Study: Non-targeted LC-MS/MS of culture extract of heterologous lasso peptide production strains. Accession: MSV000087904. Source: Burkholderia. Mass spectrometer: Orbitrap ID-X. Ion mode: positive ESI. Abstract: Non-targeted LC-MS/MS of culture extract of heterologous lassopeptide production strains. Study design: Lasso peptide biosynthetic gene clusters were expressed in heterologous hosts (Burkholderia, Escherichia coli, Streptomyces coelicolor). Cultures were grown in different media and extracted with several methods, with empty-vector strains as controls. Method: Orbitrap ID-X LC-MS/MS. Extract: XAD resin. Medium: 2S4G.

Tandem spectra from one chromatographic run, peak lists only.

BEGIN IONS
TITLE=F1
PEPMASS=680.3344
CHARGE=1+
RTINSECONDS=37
213.124 9
214.127 7
334.931 3
358.197 6
359.200 9
375.179 7
376.180 4
391.037 4
442.523 3
519.265 30
520.269 100
END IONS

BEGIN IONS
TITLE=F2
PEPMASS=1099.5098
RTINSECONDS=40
162.076 20
163.108 100
187.108 14
205.119 47
274.092 7
292.104 13
324.177 31
335.145 6
364.171 13
366.187 9
454.203 30
485.245 30
525.240 7
615.272 96
END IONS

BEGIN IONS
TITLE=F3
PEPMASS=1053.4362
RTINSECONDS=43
201.055 7
219.065 9
344.113 4
345.097 19
362.123 19
380.134 16
398.145 3
404.135 7
434.145 3
506.165 3
523.192 100
569.198 15
846.359 5
1007.426 41
END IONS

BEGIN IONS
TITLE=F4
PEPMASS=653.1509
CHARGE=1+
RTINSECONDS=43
303.018 16
331.013 22
345.029 15
356.044 41
357.029 67
370.060 23
400.072 17
418.082 31
446.077 58
464.086 26
492.081 16
517.113 22
518.097 100
607.146 99
END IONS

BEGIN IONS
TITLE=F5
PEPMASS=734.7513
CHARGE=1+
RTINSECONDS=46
214.922 12
232.933 54
250.912 5
250.943 99
268.955 4
344.884 8
362.893 59
380.905 100
398.916 8
474.843 53
492.854 68
510.865 11
604.804 21
622.814 15
END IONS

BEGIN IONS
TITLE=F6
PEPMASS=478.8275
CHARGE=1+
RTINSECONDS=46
214.918 100
218.911 95
232.928 68
235.048 23
236.921 64
253.058 25
282.992 30
301.002 32
315.029 40
343.023 52
348.868 21
361.034 24
383.016 44
411.011 34
END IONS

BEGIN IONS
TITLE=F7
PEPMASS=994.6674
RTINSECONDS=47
214.918 15
219.084 100
232.930 17
281.055 13
344.878 32
362.887 36
411.013 20
471.133 18
474.835 91
492.846 42
604.795 59
622.803 19
734.749 43
864.705 13
END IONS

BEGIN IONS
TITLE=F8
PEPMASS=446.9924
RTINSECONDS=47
70.065 5
84.080 4
115.086 3
129.102 4
159.050 4
186.923 7
191.077 4
204.933 2
214.918 100
219.083 15
232.929 63
250.939 10
344.877 8
362.888 7
END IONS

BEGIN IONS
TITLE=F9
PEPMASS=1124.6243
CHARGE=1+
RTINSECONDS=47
159.051 11
219.083 100
235.057 23
313.127 7
345.153 11
349.130 8
373.158 35
389.130 10
409.161 15
415.180 15
416.188 9
529.260 12
569.251 6
605.254 9
END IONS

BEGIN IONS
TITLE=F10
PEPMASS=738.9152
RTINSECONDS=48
175.122 5
219.087 38
235.060 6
345.157 51
346.160 14
373.165 33
374.167 6
389.138 15
416.197 100
417.200 31
521.261 6
535.236 12
565.252 14
571.267 8
END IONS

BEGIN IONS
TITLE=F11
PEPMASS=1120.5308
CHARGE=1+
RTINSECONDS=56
127.086 30
155.081 13
229.118 39
244.129 14
250.119 7
268.129 10
325.151 12
399.188 10
414.199 16
422.204 11
511.250 8
553.261 100
568.272 100
590.253 17
END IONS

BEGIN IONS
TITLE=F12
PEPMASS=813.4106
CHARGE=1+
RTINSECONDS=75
127.086 4
129.102 7
147.112 5
171.076 9
226.155 13
244.131 5
244.166 38
301.115 5
301.188 19
396.226 5
414.236 100
485.271 5
641.363 15
813.411 60
END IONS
